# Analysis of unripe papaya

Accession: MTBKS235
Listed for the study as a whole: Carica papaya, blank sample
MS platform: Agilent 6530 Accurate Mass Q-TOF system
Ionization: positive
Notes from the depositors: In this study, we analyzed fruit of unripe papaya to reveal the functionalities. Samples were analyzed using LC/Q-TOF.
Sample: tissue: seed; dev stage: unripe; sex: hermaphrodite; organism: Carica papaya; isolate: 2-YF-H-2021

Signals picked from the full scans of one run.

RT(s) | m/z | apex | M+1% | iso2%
178 | 382.186 | 1.3e3 | - | -
178 | 206.100 | 1.9e3 | - | -
179 | 307.182 | 3.0e3 | 24 | -
179 | 248.144 | 1.9e3 | - | -
179 | 337.157 | 1.3e3 | - | -
179 | 133.061 | 2.4e3 | - | -
180 | 189.121 | 3.3e3 | - | -
180 | 452.177 | 1.4e3 | - | -
180 | 395.193 | 1.2e3 | - | -
180 | 326.116 | 1.4e3 | - | -
180 | 288.200 | 3.1e3 | - | -
181 | 321.080 | 1.9e3 | - | -
181 | 200.073 | 1.5e3 | - | -
181 | 534.081 | 1.3e3 | - | -
181 | 291.115 | 2.3e3 | - | -
181 | 239.100 | 1.4e3 | - | -
181 | 258.133 | 1.3e3 | - | -
182 | 296.157 | 1.6e3 | - | -
182 | 175.107 | 1.6e3 | - | -
183 | 129.020 | 1.6e3 | - | -
183 | 182.978 | 1.7e3 | - | -
184 | 144.063 | 2.3e3 | - | -
184 | 175.021 | 1.2e3 | - | -
184 | 223.986 | 1.4e3 | - | -
185 | 156.136 | 3.3e3 | - | -
185 | 140.956 | 1.2e3 | - | -
186 | 145.050 | 1.5e3 | - | -
186 | 130.965 | 1.5e3 | - | -
186 | 210.146 | 1.5e3 | - | -
187 | 140.954 | 1.2e3 | - | -
187 | 152.037 | 1.2e3 | - | -
188 | 261.139 | 1.6e3 | - | -
188 | 175.974 | 1.2e3 | - | -
190 | 261.142 | 1.2e3 | - | -
191 | 145.047 | 2.6e3 | - | -
191 | 113.962 | 1.2e3 | - | -
192 | 128.953 | 1.2e3 | - | -
193 | 182.978 | 1.9e3 | - | -
193 | 130.080 | 1.5e3 | - | -
193 | 343.170 | 1.7e3 | - | -
